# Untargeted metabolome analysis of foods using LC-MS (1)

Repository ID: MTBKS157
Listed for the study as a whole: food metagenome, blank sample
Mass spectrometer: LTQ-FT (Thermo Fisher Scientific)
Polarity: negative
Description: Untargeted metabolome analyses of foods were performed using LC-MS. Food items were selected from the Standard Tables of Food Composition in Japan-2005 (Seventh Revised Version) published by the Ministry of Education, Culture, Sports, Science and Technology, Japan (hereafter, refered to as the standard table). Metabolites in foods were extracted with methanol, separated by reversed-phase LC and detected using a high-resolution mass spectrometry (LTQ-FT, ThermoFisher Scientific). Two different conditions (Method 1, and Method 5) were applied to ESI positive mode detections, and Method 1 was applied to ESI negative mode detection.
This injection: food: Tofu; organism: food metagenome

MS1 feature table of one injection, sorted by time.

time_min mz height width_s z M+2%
67.58 957.388 3.2e4 26 1 33
67.58 950.757 2.2e4 24 - -
67.58 957.127 2.2e4 24 2 -
67.58 1001.538 2.1e4 28 - -
67.58 1118.879 1.5e4 22 - -
67.62 191.507 9.5e4 11 - -
67.62 958.545 8.3e4 24 1 -
67.62 613.834 6.9e4 15 - -
67.62 690.561 6.9e4 15 - -
67.62 957.581 5.5e4 24 1 29
67.62 747.093 5.2e4 26 - -
67.62 1120.623 5.1e4 24 - -
67.62 1124.128 4.5e4 26 - -
67.62 957.603 4.1e4 24 1 36
67.62 675.756 4.1e4 26 - -
67.62 1127.653 3.7e4 26 - -
67.62 424.960 3.2e4 20 - -
67.62 957.366 3.2e4 24 1 34
67.62 483.726 2.8e4 24 - -
67.62 947.446 2.7e4 28 1 -
67.62 1348.941 2.6e4 24 - -
67.62 845.087 2.6e4 24 - -
67.62 483.076 2.6e4 24 - -
67.62 1129.424 2.3e4 22 - -
67.62 751.780 2.3e4 24 - -
67.62 559.452 2.1e4 24 - -
67.62 560.761 2.0e4 28 - -
67.62 957.703 1.9e4 24 1 -
67.62 480.172 1.8e4 26 - -
67.62 958.661 1.8e4 22 - -
67.62 750.995 1.7e4 24 - -
67.62 957.725 1.7e4 22 1 -
67.62 957.747 1.6e4 24 2 -
67.62 957.277 1.6e4 28 3 -
67.65 913.483 8.6e4 22 1 -
67.65 843.105 6.9e4 24 - -
67.65 958.444 6.6e4 24 1 14
67.65 614.745 6.3e4 24 - -
67.65 750.211 6.2e4 24 - -
67.65 517.720 5.3e4 28 - -
67.65 612.650 5.3e4 24 - -
67.65 562.076 5.1e4 26 - -
67.65 789.209 4.7e4 15 - -
67.65 191.708 4.7e4 20 - -
67.65 516.975 4.6e4 24 - -
67.65 561.199 4.5e4 24 - -
67.65 552.452 4.4e4 13 - -
67.65 560.324 4.2e4 28 - -
67.65 673.225 4.2e4 26 - -
67.65 610.569 3.8e4 24 - -
67.65 552.440 3.7e4 20 - -
67.65 424.966 3.6e4 15 - -
67.65 481.136 3.6e4 26 - -
67.65 1125.888 3.2e4 22 - -
67.65 839.169 3.1e4 24 - -
67.65 518.466 2.9e4 24 - -
67.65 518.840 2.9e4 26 - -
67.65 460.377 2.5e4 22 - -
67.65 1343.898 2.5e4 26 - -
67.65 958.357 2.3e4 22 - -
67.65 518.093 2.3e4 22 - -
67.65 479.852 2.2e4 26 - -
67.65 502.229 2.1e4 20 - -
67.65 480.493 2.1e4 26 - -
67.65 1354.020 2.1e4 26 - -
67.65 841.132 2.0e4 24 - -
67.65 840.150 2.0e4 24 - -
67.65 520.719 1.9e4 28 - -
67.65 561.637 1.9e4 26 - -
67.65 191.908 1.7e4 24 - -
67.65 368.305 1.7e4 20 - -
67.65 182.306 1.7e4 26 - -
67.65 449.944 1.6e4 24 - -
67.69 964.837 6.8e4 24 - -
67.69 962.255 6.2e4 24 - -
67.69 562.956 5.9e4 24 - -
67.69 519.215 5.3e4 26 1 -
67.69 613.796 5.1e4 13 - -
67.69 957.592 5.0e4 24 1 18
67.69 677.029 4.7e4 26 - -
67.69 563.839 3.8e4 24 - -
67.69 846.081 3.3e4 26 - -
67.69 1009.471 3.2e4 22 1 -
67.69 847.078 3.2e4 24 - -
67.69 964.351 2.9e4 24 - -
67.69 957.354 2.8e4 24 1 -
67.69 966.133 2.6e4 24 - -
67.69 482.104 2.4e4 24 - -
67.69 966.075 2.4e4 24 - -
67.69 957.332 2.3e4 24 3 -
67.69 615.798 2.3e4 26 - -
67.69 674.488 2.3e4 26 - -
67.69 450.508 2.1e4 26 - -
67.69 957.310 2.0e4 24 3 -
67.69 949.087 1.9e4 24 - -
67.69 564.725 1.9e4 24 - -
67.69 520.342 1.7e4 22 - -
67.69 562.516 1.7e4 24 - -
67.69 749.429 1.6e4 22 - -
67.73 967.433 5.2e4 24 - -
67.73 959.685 5.0e4 24 - -
67.73 748.649 4.6e4 26 - -
67.73 957.410 4.2e4 24 - -
67.73 394.609 3.2e4 20 - -
67.73 613.696 2.9e4 24 - -
67.73 671.967 2.2e4 26 - -
67.73 957.288 2.0e4 24 3 -
67.73 519.590 2.0e4 26 2 -
67.73 958.628 1.9e4 26 - -
67.73 481.781 1.8e4 24 - -
67.73 957.266 1.7e4 24 2 -
67.77 1042.467 1.8e4 32 - -
67.77 1047.507 1.7e4 22 1 -
67.80 952.489 1.9e4 28 - -
67.80 963.492 1.7e4 20 - -
67.84 613.844 4.2e4 15 - -
67.84 552.461 3.3e4 32 - -
67.84 424.975 1.9e4 28 - -
67.84 1011.429 1.5e4 30 - -
67.87 1057.437 4.3e4 20 - -
67.87 613.858 2.2e4 11 - -
67.91 897.490 5.5e4 18 - -
67.94 942.521 1.8e4 18 - -
67.98 909.490 7.1e4 15 1 -
67.98 763.430 2.1e4 15 1 -
68.02 765.446 2.4e4 19 1 -
68.06 809.436 2.3e4 19 1 -
68.10 1045.527 1.9e4 17 1 -
68.14 1063.492 2.4e4 17 1 35
68.14 1073.521 2.4e4 19 1 23
68.22 971.492 7.0e4 19 1 11
68.22 961.497 5.9e4 19 1 -
68.22 1017.487 5.8e4 15 1 27
68.22 881.457 1.7e4 17 1 13
68.38 939.451 2.9e4 21 - -
68.38 1085.430 2.1e4 15 1 -
68.38 1097.542 1.8e4 13 2 -
68.42 987.474 4.3e4 23 1 -
68.42 985.430 3.0e4 14 1 -
68.42 1355.637 2.6e4 13 1 31
68.42 1007.487 2.1e4 19 1 -
68.46 1002.495 9.0e4 17 1 20
68.46 1409.758 4.1e4 16 2 -
68.46 197.106 4.0e4 14 - -
68.46 925.484 2.3e4 18 1 -
68.46 197.307 2.0e4 18 - -
68.46 986.572 1.7e4 14 1 -
68.49 985.448 6.9e4 20 1 29
68.49 939.467 6.3e4 19 1 13
68.49 690.550 4.3e4 14 - -
68.49 839.170 1.9e4 32 - -
68.49 613.814 1.7e4 6 - -
68.49 1129.421 1.5e4 27 - -
68.52 1105.548 6.9e4 15 1 22
68.52 1129.474 3.5e4 24 1 -
68.52 552.454 3.2e4 39 - -
68.52 1084.044 3.2e4 16 1 -
68.52 516.975 3.0e4 32 - -
68.52 846.081 2.2e4 29 - -
68.52 613.696 2.0e4 32 - -
68.52 394.607 1.8e4 20 - -
68.52 518.466 1.8e4 34 - -
68.52 1114.554 1.7e4 32 - -
68.55 1481.778 5.3e4 14 2 -
68.55 613.837 4.7e4 24 - -
68.55 843.105 4.4e4 34 - -
68.55 750.211 3.8e4 32 - -
68.55 967.433 3.6e4 32 - -
68.55 517.720 3.5e4 32 - -
68.55 789.213 3.4e4 22 - -
68.55 612.650 3.3e4 32 - -
68.55 748.649 2.9e4 32 - -
68.55 673.225 2.7e4 32 - -
68.55 1381.093 2.6e4 32 - -
68.55 1146.541 2.6e4 22 1 -
68.55 424.970 2.3e4 29 - -
68.55 563.839 2.3e4 32 - -
68.55 460.381 1.9e4 32 - -
68.55 920.744 1.8e4 24 - -
68.55 1104.886 1.6e4 39 - -
68.55 502.232 1.6e4 24 - -
68.55 479.852 1.6e4 29 - -
68.55 520.719 1.5e4 29 - -
68.58 613.848 5.1e4 11 - -
68.58 690.575 5.1e4 9 - -
68.58 964.837 4.8e4 32 - -
68.58 962.255 4.4e4 32 - -
68.58 614.745 4.2e4 32 - -
68.58 562.956 4.1e4 32 - -
68.58 789.225 3.9e4 21 - -
68.58 519.215 3.6e4 32 1 -
68.58 552.463 3.4e4 14 - -
68.58 747.094 3.2e4 32 - -
68.58 959.686 3.1e4 34 - -
68.58 1411.262 3.1e4 18 1 -
68.58 675.756 3.0e4 29 - -
68.58 424.976 2.7e4 11 - -
68.58 561.199 2.7e4 32 - -
68.58 1411.765 2.6e4 16 - -
68.58 610.570 2.5e4 29 - -
